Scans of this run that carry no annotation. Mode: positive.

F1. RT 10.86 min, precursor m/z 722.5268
Product m/z	height
60.083	0.061
439.203	0.092
495.266	0.454
551.327	0.452
607.389	0.518
663.452	0.879
722.525	1.000

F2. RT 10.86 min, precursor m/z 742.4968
Product m/z	height
80.051	1.000
439.206	0.062
495.267	0.266
551.329	0.308
607.390	0.350
663.453	0.640
742.494	0.601

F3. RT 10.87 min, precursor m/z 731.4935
Product m/z	height
384.330	0.134
385.330	0.169
401.355	0.064
402.356	0.102
414.373	0.160
415.377	0.236
431.400	0.058
432.403	0.106
576.505	0.045
668.603	0.080
696.646	1.000
714.655	0.358
714.694	0.059

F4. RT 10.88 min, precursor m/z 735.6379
Product m/z	height
74.099	0.010
327.078	0.058
383.140	0.126
439.203	0.200
495.228	0.010
495.266	0.237
496.273	0.010
551.322	0.044
607.371	0.014
607.391	0.010
663.454	0.021
682.624	0.023
718.629	0.028
735.635	1.000

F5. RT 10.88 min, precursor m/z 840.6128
Product m/z	height
176.126	0.095
178.158	0.896
495.265	0.320
563.474	0.128
563.538	0.128
607.394	0.576
663.448	0.695
663.471	0.139
663.496	0.255
664.461	0.185
735.623	1.000
735.648	0.268
735.661	0.049
735.706	0.195

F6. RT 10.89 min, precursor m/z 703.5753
Product m/z	height
184.073	0.201
384.326	0.167
385.330	0.331
386.335	0.323
387.344	0.169
401.353	0.115
402.356	0.247
403.362	0.152
404.371	0.075
667.600	1.000
668.613	0.769
685.613	0.166
686.622	0.274

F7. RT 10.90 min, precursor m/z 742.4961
Product m/z	height
80.051	1.000
439.203	0.058
495.267	0.279
551.330	0.281
607.392	0.356
663.454	0.701
735.638	0.044
742.494	0.732

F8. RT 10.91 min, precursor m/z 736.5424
Product m/z	height
74.098	1.000
439.198	0.048
495.270	0.083
551.327	0.137
607.390	0.106
663.458	0.242
683.591	0.040
736.537	0.707

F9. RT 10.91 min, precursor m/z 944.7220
Product m/z	height
495.266	0.158
551.326	0.264
572.521	0.099
607.393	0.343
663.451	1.000
736.627	0.058
736.657	0.050
944.718	0.053

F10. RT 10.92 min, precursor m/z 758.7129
Product m/z	height
355.306	0.046
384.326	0.191
401.357	0.139
414.373	0.258
431.399	0.129
695.642	1.000
713.656	0.295
758.713	0.200

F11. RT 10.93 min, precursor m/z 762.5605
Product m/z	height
83.087	0.023
100.113	0.315
373.190	0.014
384.327	0.026
385.329	0.025
386.340	0.014
401.355	0.016
402.358	0.026
403.361	0.024
439.200	0.019
495.263	0.076
551.327	0.073
600.563	0.014
607.392	0.108
663.450	0.159
666.608	0.035
667.607	0.131
685.613	0.017
685.636	0.013
703.626	0.090
745.365	0.044
762.559	1.000

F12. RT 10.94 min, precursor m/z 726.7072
Product m/z	height
364.348	0.041
381.387	0.236
381.407	0.050
384.321	0.100
593.530	0.063
645.621	1.000
645.677	0.091
663.635	0.208
663.663	0.098
681.647	0.859
685.435	1.000
686.433	0.067

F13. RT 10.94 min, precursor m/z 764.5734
Product m/z	height
102.129	1.000
495.275	0.052
551.321	0.098
575.508	0.140
607.372	0.067
645.641	0.113
663.453	0.224
685.429	0.055
693.595	0.052

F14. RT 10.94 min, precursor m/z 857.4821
Product m/z	height
116.969	0.079
194.116	0.042
195.037	1.000
857.473	0.344

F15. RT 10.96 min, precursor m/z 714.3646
Product m/z	height
133.066	0.055
381.382	0.106
384.337	0.050
385.325	0.088
386.337	0.063
401.352	0.096
402.359	0.058
403.374	0.055
411.439	0.077
414.375	0.195
415.380	0.211
431.407	0.083
432.404	0.130
678.600	0.071
695.661	0.068
696.645	1.000
696.689	0.089

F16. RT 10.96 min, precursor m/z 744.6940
Product m/z	height
80.050	0.050
384.323	0.205
386.337	0.464
401.351	0.173
403.362	0.261
665.474	0.080
667.614	1.000
667.663	0.050
685.608	0.194
685.634	0.154
695.660	0.065
744.701	0.211

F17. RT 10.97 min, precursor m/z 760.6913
Product m/z	height
355.302	0.046
384.329	0.340
401.354	0.309
665.594	1.000
683.607	0.203
697.664	0.072
701.618	0.603

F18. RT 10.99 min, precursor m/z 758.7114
Product m/z	height
74.099	0.197
281.044	0.052
384.323	0.225
384.350	0.060
386.344	0.083
401.353	0.277
412.360	0.047
414.375	0.389
431.386	0.247
663.570	0.238
665.584	0.079
667.585	0.070
667.614	0.060
681.577	0.040
695.640	1.000
695.672	0.132
713.650	0.575
723.544	0.083
723.681	0.041
740.557	0.042
758.712	0.169

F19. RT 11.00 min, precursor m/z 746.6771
Product m/z	height
285.242	0.261
339.289	0.201
384.326	0.367
401.350	0.313
549.486	0.393
665.594	1.000
669.630	0.041
683.602	0.176
701.616	0.598
723.597	0.458
746.673	0.113

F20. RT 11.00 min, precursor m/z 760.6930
Product m/z	height
355.303	0.049
384.324	0.438
401.352	0.334
665.597	1.000
683.608	0.179
697.651	0.055
701.616	0.523
760.690	0.109

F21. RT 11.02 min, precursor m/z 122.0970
Product m/z	height
41.041	0.031
51.025	0.037
53.042	0.079
65.040	0.048
66.047	0.033
77.039	0.401
78.034	0.030
79.054	0.429
80.049	0.036
81.069	0.044
91.055	0.028
92.050	0.045
94.062	0.020
103.053	0.018
106.064	0.417
107.072	0.213
120.081	0.084
122.095	1.000

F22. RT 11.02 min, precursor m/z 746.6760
Product m/z	height
285.242	0.260
339.288	0.281
355.301	0.041
384.324	0.390
401.352	0.324
549.487	0.416
665.595	1.000
683.607	0.203
701.616	0.457

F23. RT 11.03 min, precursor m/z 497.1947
Product m/z	height
60.082	0.019
383.121	0.220
384.152	0.025
440.179	0.079
452.367	0.106
497.200	1.000

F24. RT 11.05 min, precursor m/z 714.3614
Product m/z	height
105.069	0.194
107.050	0.343
122.095	0.084
131.086	0.065
133.065	0.153
145.065	0.296
147.082	0.092
163.072	0.387
189.092	0.118
201.094	0.108
263.111	0.062
295.139	0.065
309.145	0.100
325.153	0.137
384.326	0.168
385.328	0.187
386.322	0.224
386.349	0.467
387.353	0.112
401.360	0.114
402.360	0.381
403.357	0.229
413.365	0.116
414.381	0.600
415.380	0.716
431.398	0.217
432.392	0.237
629.340	0.238
669.645	0.688
683.621	0.199
695.633	0.050
695.672	0.100
696.611	0.602
696.639	1.000
696.665	0.201
714.371	0.583

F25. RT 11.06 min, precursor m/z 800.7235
Product m/z	height
384.336	0.276
401.355	0.192
414.377	0.058
415.370	0.072
523.438	0.049
523.470	0.307
665.556	0.073
665.593	1.000
683.613	0.268
701.625	0.587
701.662	0.056
800.713	0.281

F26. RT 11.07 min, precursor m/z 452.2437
Product m/z	height
60.081	0.062
80.051	1.000
85.099	0.075
107.050	0.042
133.064	0.174
183.084	0.055
407.340	0.081
417.217	0.165

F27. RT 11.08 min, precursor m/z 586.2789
Product m/z	height
69.074	0.052
83.089	0.043
89.061	0.059
95.086	0.046
107.050	0.048
111.117	0.049
119.053	0.051
133.090	0.117
163.074	0.139
195.036	0.043
243.243	0.097
268.267	0.153
269.120	0.051
282.282	0.105
287.265	0.053
296.286	0.080
490.503	0.069
520.497	0.142
550.488	0.055
568.501	0.241
568.534	1.000
568.575	0.111
569.409	0.223

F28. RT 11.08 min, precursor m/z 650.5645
Product m/z	height
304.262	0.472
346.308	0.411
370.344	0.193
383.396	0.118
388.336	0.119
388.361	0.966
395.204	0.120
435.355	0.209
509.484	0.385
509.508	0.136
591.484	1.000
632.499	0.202

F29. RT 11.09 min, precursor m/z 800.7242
Product m/z	height
100.113	0.044
278.288	0.079
384.329	0.289
401.348	0.160
523.455	0.101
523.488	0.054
665.563	0.069
665.590	1.000
665.653	0.076
683.594	0.293
701.578	0.094
701.617	0.553

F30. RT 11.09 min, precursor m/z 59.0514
Product m/z	height
41.039	0.044
42.010	0.082
43.020	1.000
44.026	0.062

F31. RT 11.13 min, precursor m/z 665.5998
Product m/z	height
100.112	0.069
364.362	0.075
366.375	0.052
381.386	0.202
383.401	0.216
384.329	0.087
647.645	1.000

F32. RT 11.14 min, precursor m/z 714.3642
Product m/z	height
105.070	0.040
107.052	0.107
121.063	0.050
133.064	0.089
147.084	0.125
163.076	0.206
175.074	0.034
177.086	0.052
269.119	0.064
278.289	0.086
384.338	0.076
385.328	0.203
386.342	0.165
386.367	0.025
401.345	0.104
414.365	0.263
415.380	0.433
431.410	0.027
432.413	0.134
534.512	0.090
629.339	0.032
669.623	0.234
669.646	0.201
696.568	0.205
696.621	0.068
696.633	0.068
696.653	0.561
696.687	0.051
714.369	1.000

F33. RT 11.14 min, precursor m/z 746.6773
Product m/z	height
384.325	0.341
401.352	0.308
665.593	1.000
683.606	0.186
701.617	0.489
746.679	0.099

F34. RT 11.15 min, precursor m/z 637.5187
Product m/z	height
100.111	0.103
334.238	0.328
338.342	0.129
352.247	0.228
355.371	0.201
381.378	0.172
389.377	0.044
584.469	0.133
592.485	0.072
602.490	0.235
619.601	1.000
620.481	0.365

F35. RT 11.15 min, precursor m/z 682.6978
Product m/z	height
100.112	0.048
364.354	0.049
365.361	0.075
381.384	0.136
382.388	0.258
646.629	1.000
664.636	0.251

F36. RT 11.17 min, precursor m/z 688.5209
Product m/z	height
103.059	0.020
105.069	0.057
164.093	0.278
309.274	0.160
343.009	0.028
343.026	0.056
355.074	0.038
357.063	0.057
372.325	0.058
384.320	0.059
385.324	0.119
386.348	0.119
387.338	0.089
387.355	0.040
388.337	0.209
388.351	0.189
388.363	0.030
389.349	0.060
402.343	0.020
404.384	0.193
405.354	0.020
405.383	0.020
431.090	0.314
432.083	0.021
433.089	0.042
639.566	0.127
652.573	0.103
653.592	0.052
653.603	0.116
656.657	0.052
669.622	0.157
670.612	0.235
670.639	0.274
671.584	0.104
671.636	0.314
688.511	1.000

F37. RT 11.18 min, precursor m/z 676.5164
Product m/z	height
106.073	0.033
136.061	0.318
232.160	0.065
283.257	0.036
359.322	0.112
360.312	0.041
591.519	0.078
641.575	0.109
641.602	0.177
659.439	0.138
659.479	0.110
659.600	0.083
676.508	1.000

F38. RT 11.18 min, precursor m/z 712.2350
Product m/z	height
46.067	0.117
46.074	0.064
381.384	0.244
523.473	0.715
649.659	0.080
695.616	0.165
712.245	1.000

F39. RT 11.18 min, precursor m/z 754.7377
Product m/z	height
74.099	0.145
115.087	0.240
381.384	0.147
405.374	0.113
645.615	0.381
645.637	0.262
645.648	0.166
645.681	0.095
647.657	0.191
663.635	0.581
681.648	1.000
681.674	0.196
691.664	0.049
719.552	0.201
719.613	0.201
719.656	0.151
737.682	0.051
752.518	0.155

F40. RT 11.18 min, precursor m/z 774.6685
Product m/z	height
74.099	0.125
145.097	0.019
184.071	0.052
384.320	0.055
401.367	0.051
403.363	0.010
412.357	0.031
665.586	0.185
665.614	0.112
667.618	0.066
683.586	0.040
683.615	0.080
685.626	0.040
693.631	0.122
694.473	0.054
701.576	0.014
701.603	0.041
701.622	0.156
701.646	0.020
729.642	0.111
774.664	1.000

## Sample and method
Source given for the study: unidentified soil organisms
MS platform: TripleTOF 5600
Study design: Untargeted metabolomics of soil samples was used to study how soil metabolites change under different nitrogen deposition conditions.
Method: positive mode, TripleTOF 5600
Material: soil
Project: Nitrogen deposition soil samples
Keywords: untargeted soil metabolomics
